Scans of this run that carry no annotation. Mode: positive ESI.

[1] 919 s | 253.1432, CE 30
peak_mz <- c(67.1008, 77.9821, 140.9194, 150.1192, 215.1736, 231.7976)
height <- c(849, 800, 915, 914, 861, 1000)

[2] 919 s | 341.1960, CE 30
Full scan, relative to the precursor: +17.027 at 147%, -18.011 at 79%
peak_mz <- c(52.2422, 81.3810, 132.5813, 257.0996)
height <- c(1000, 844, 1000, 989)

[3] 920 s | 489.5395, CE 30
peak_mz <- c(58.6329, 94.8788, 128.4610, 215.4510, 315.3628, 464.9586)
height <- c(876, 783, 804, 851, 884, 1000)

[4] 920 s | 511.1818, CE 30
peak_mz <- c(69.3929, 80.2702, 83.2335, 111.9506, 121.6059, 314.9717)
height <- c(970, 990, 883, 948, 1000, 976)

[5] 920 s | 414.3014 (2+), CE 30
peak_mz <- c(104.5869, 269.0974, 316.7310, 341.4470, 405.2985, 410.8149, 450.2794)
height <- c(805, 941, 775, 788, 1000, 792, 828)

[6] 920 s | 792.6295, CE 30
peak_mz <- c(86.0963, 104.1065, 124.9996, 184.0732, 185.0765, 186.0776, 187.0809)
height <- c(43, 17, 23, 1000, 324, 213, 25)

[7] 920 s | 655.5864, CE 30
peak_mz <- c(93.0866, 333.3118, 354.9796, 467.6258)
height <- c(924, 931, 987, 1000)

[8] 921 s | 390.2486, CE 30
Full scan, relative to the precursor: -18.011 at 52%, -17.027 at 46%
peak_mz <- c(62.1172, 149.0228, 199.7381)
height <- c(91, 1000, 93)

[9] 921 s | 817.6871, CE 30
peak_mz <- c(86.0963, 184.0731, 185.0768, 186.0779, 250.2546, 574.5550)
height <- c(44, 1000, 255, 141, 36, 30)

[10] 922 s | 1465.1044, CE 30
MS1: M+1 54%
peak_mz <- c(262.7643, 294.2814, 431.9128, 433.0512, 569.7778, 591.5340, 592.5375)
height <- c(37, 42, 36, 48, 44, 1000, 792)

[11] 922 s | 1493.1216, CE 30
peak_mz <- c(184.0730, 185.0774, 467.5195, 475.2907, 532.2095, 562.2850, 591.5353, 592.5375, 593.5432, 617.5497, 618.5560, 619.5514, 1410.5358)
height <- c(1000, 85, 48, 51, 46, 51, 51, 198, 100, 107, 172, 109, 53)

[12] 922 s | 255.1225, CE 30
peak_mz <- c(87.0169, 101.1488, 111.0436, 136.7622, 195.1372, 226.4161, 230.5847)
height <- c(795, 1000, 954, 846, 903, 944, 834)

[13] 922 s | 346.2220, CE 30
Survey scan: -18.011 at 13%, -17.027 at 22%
peak_mz <- c(107.8858, 113.8926, 152.1917, 243.2719, 256.2073)
height <- c(897, 922, 996, 1000, 992)

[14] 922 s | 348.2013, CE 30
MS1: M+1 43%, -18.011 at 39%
peak_mz <- c(55.9298, 104.7617, 331.7090)
height <- c(1000, 923, 916)

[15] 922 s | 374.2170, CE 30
peak_mz <- c(69.6519, 94.7581, 105.4854, 187.9990, 194.9099)
height <- c(1000, 947, 870, 810, 883)

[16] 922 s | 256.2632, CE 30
peak_mz <- c(51.9541, 55.9957, 168.8996, 256.2638)
height <- c(158, 158, 164, 1000)

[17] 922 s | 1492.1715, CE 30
peak_mz <- c(184.0730, 238.0175, 591.5353, 592.5350, 593.5390, 617.5490, 618.5523, 619.5543, 788.6198)
height <- c(1000, 48, 334, 391, 156, 283, 426, 230, 70)

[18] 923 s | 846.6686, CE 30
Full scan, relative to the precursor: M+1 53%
peak_mz <- c(184.0732, 788.6149)
height <- c(1000, 81)

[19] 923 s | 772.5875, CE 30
peak_mz <- c(86.0961, 104.1068, 124.9998, 184.0730, 185.0764, 224.2362, 236.2367, 238.2526, 250.2200, 250.2528, 254.2458, 268.2628, 562.5547, 574.5558, 576.5709, 589.5210, 592.5665)
height <- c(32, 11, 20, 1000, 25, 13, 99, 51, 13, 281, 14, 26, 29, 98, 29, 23, 26)

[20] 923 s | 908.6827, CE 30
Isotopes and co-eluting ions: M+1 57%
peak_mz <- c(152.7934, 156.5609, 184.0730, 249.5614, 288.4369, 360.8465, 591.9666)
height <- c(71, 83, 1000, 81, 77, 82, 75)

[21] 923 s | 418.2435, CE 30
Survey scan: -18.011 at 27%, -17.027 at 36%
peak_mz <- c(88.1116, 94.9105, 191.0027, 356.1435)
height <- c(1000, 882, 836, 760)

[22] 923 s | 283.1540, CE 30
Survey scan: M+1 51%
peak_mz <- c(50.3744, 65.1839, 69.4825, 128.3672, 173.5746, 178.9456, 187.4714)
height <- c(917, 1000, 788, 938, 720, 743, 802)

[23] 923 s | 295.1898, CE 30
peak_mz <- c(52.7530, 78.5439, 83.4811)
height <- c(1000, 936, 950)

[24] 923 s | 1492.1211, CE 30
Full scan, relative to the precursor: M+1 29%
peak_mz <- c(184.0730, 185.0775, 271.9623, 541.4857, 593.5508, 618.5538, 958.2134)
height <- c(1000, 41, 40, 40, 62, 64, 45)

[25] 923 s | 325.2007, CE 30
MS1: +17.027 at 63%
peak_mz <- c(117.9114, 166.8637, 266.0397, 290.1520, 309.0594)
height <- c(942, 887, 973, 1000, 974)

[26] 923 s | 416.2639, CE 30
peak_mz <- c(50.4291, 65.5297, 88.1120, 112.2789, 129.2891, 164.5364, 189.4198, 198.3764)
height <- c(623, 579, 1000, 678, 671, 542, 611, 624)

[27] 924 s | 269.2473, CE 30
peak_mz <- c(53.0712, 111.1810, 143.0557, 201.5396)
height <- c(1000, 870, 840, 858)

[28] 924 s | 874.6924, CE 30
peak_mz <- c(97.9033, 197.2735, 857.7230)
height <- c(977, 913, 1000)

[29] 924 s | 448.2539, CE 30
peak_mz <- c(88.1122, 201.2240, 330.8405, 335.7619)
height <- c(1000, 391, 396, 457)

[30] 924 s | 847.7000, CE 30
peak_mz <- c(184.0429, 184.0731, 185.0763, 205.7848, 260.1949, 539.6157, 626.3452, 789.6251)
height <- c(18, 1000, 119, 14, 13, 16, 16, 58)

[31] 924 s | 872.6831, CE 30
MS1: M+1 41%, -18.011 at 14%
peak_mz <- c(114.8818, 126.0081, 145.8768, 146.9822, 164.1847, 168.2180, 184.0731, 441.7887, 445.1185, 689.5431, 770.0858, 813.5443, 814.6277)
height <- c(52, 44, 49, 226, 44, 49, 1000, 54, 47, 351, 68, 140, 76)

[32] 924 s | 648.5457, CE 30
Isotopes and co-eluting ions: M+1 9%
peak_mz <- c(77.5939, 147.4334, 327.2914, 328.2922, 329.2972)
height <- c(347, 355, 627, 1000, 472)

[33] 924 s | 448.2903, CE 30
peak_mz <- c(61.6779, 64.1151, 68.5573, 88.1119, 97.3859, 204.1867, 437.5497)
height <- c(267, 223, 227, 1000, 210, 273, 232)

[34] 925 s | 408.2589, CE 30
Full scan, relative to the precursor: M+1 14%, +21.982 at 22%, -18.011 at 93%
peak_mz <- c(66.9123, 70.0273, 90.0060, 188.1356)
height <- c(989, 884, 891, 1000)

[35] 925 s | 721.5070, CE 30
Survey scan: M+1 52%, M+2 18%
peak_mz <- c(81.1714, 113.3936, 166.2474, 234.2590, 278.2839, 580.5445)
height <- c(447, 300, 349, 347, 366, 1000)

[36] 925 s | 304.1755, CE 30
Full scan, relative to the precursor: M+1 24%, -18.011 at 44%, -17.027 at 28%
peak_mz <- c(51.3173, 52.5534, 84.9798, 123.6608, 131.7038, 164.6023, 165.7108, 237.9655)
height <- c(964, 810, 855, 800, 932, 888, 1000, 995)

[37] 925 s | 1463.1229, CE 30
peak_mz <- c(184.0730, 352.0674, 563.5388, 585.3461, 591.5374, 617.5512, 618.5505, 748.1876, 1031.4138)
height <- c(443, 339, 1000, 394, 919, 935, 949, 374, 346)

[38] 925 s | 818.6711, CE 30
peak_mz <- c(99.9958, 174.9672, 184.0728, 185.0773, 186.0776, 348.2097)
height <- c(66, 64, 1000, 97, 126, 68)

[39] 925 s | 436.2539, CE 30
peak_mz <- c(71.0853, 99.0447, 149.0227, 167.0339)
height <- c(216, 123, 1000, 200)

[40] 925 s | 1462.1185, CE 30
peak_mz <- c(184.0737, 337.2733, 563.5436, 589.5505, 591.5334, 592.5443, 593.5418, 617.5471, 618.5547, 1147.6774, 1227.9232)
height <- c(302, 328, 773, 222, 490, 315, 228, 1000, 256, 201, 216)

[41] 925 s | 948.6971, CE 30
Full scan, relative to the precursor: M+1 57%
peak_mz <- c(118.9781, 125.6930, 162.7644, 189.3143, 250.2541)
height <- c(223, 205, 221, 196, 1000)

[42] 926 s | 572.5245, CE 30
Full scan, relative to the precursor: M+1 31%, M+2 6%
peak_mz <- c(64.9446, 74.9269, 127.0006, 241.1412, 292.9129)
height <- c(866, 867, 1000, 963, 950)

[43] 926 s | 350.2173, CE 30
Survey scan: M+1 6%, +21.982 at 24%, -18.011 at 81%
peak_mz <- c(55.1325, 60.3199, 99.5041, 172.9282, 258.5425)
height <- c(837, 903, 1000, 939, 945)

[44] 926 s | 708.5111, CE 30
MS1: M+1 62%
peak_mz <- c(121.8888, 336.3778, 439.2041, 495.2643, 551.3276, 607.3901, 663.4518)
height <- c(74, 83, 164, 1000, 933, 775, 222)

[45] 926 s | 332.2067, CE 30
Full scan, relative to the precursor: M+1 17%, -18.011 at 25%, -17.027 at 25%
peak_mz <- c(56.5047, 68.0632, 79.2253, 88.1120, 102.2105, 194.5251, 266.1827)
height <- c(811, 725, 772, 1000, 812, 806, 925)

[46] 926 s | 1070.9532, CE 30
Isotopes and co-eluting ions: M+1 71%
peak_mz <- c(113.0594, 173.0834, 202.1068, 340.3226, 460.0240, 472.3143, 501.2399)
height <- c(549, 391, 351, 1000, 284, 301, 356)

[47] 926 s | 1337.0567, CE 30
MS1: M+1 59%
peak_mz <- c(146.6887, 151.5244, 161.6611, 710.3536, 818.3493, 903.9819)
height <- c(938, 856, 854, 946, 1000, 910)

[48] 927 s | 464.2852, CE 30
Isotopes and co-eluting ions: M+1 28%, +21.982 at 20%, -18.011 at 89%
peak_mz <- c(74.0965, 88.1125, 100.0169, 103.1084)
height <- c(1000, 966, 646, 602)

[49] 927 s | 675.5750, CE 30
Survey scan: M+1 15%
peak_mz <- c(124.1226, 198.5446, 361.3808)
height <- c(845, 1000, 857)

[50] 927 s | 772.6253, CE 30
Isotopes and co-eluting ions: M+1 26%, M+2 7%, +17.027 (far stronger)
peak_mz <- c(86.0964, 104.1071, 154.1001, 184.0732, 185.0775, 250.2536, 257.2896, 387.9904, 631.5546)
height <- c(20, 15, 15, 1000, 21, 40, 15, 15, 76)

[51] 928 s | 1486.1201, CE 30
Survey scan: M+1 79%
peak_mz <- c(184.0732, 281.2783, 306.2791, 307.2973, 337.2735, 338.2814, 392.2939, 587.5330, 617.4180, 617.5500, 618.5505, 861.0595, 1208.9304)
height <- c(52, 25, 29, 33, 448, 31, 74, 43, 37, 1000, 63, 27, 23)

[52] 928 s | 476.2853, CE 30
peak_mz <- c(59.0606, 88.1120, 94.0096, 113.0597, 134.1210, 186.0340)
height <- c(683, 1000, 681, 712, 647, 629)

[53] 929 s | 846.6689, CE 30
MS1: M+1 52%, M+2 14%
peak_mz <- c(102.0547, 118.1223, 184.0731, 464.7980, 788.6146)
height <- c(21, 35, 1000, 22, 69)

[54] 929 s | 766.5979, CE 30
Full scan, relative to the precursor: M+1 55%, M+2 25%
peak_mz <- c(184.0739, 319.1958, 391.7271, 430.8059, 440.0573)
height <- c(649, 1000, 462, 449, 489)

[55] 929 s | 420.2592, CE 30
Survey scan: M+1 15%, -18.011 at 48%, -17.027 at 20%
peak_mz <- c(59.0602, 60.5647, 79.2979, 99.0438, 112.7310, 365.3723)
height <- c(1000, 919, 749, 876, 776, 790)

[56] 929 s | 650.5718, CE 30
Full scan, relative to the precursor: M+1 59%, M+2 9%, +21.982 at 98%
peak_mz <- c(87.8216, 110.3125, 150.0377, 153.3191, 163.7745, 169.2751, 286.0131, 440.7504)
height <- c(1000, 961, 868, 913, 894, 842, 832, 964)

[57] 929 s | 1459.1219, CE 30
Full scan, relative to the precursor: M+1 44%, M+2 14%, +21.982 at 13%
peak_mz <- c(231.9320, 307.2977, 337.2736, 338.2771, 339.2787, 392.2919, 393.2961, 587.5354, 588.5427, 589.5479, 591.5351, 596.9388)
height <- c(47, 82, 1000, 823, 276, 175, 158, 62, 42, 75, 75, 42)

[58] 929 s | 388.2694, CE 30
peak_mz <- c(88.1119, 102.1273, 240.2365, 279.1328)
height <- c(1000, 393, 292, 355)

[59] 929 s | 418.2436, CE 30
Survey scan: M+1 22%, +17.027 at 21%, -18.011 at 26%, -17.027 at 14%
peak_mz <- c(74.0960, 88.1125, 91.9975, 102.1278, 209.8274, 393.6948)
height <- c(1000, 793, 820, 960, 844, 900)

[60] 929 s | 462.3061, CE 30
peak_mz <- c(59.0604, 86.8933, 90.1118, 102.1274, 135.0697, 379.7123)
height <- c(981, 694, 664, 1000, 728, 814)

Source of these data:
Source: Caenorhabditis elegans
Acquired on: Thermo Orbitrap ID-X Tribrid
Material: whole worms (day 1 adults)
Time: day 1 adult
Method: positive mode lipidomics, C18
Genotype: wild type
Medium: NGM plates with OP50, 51 mM NaCl
Sample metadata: sample source: C.Elegans tissue
Data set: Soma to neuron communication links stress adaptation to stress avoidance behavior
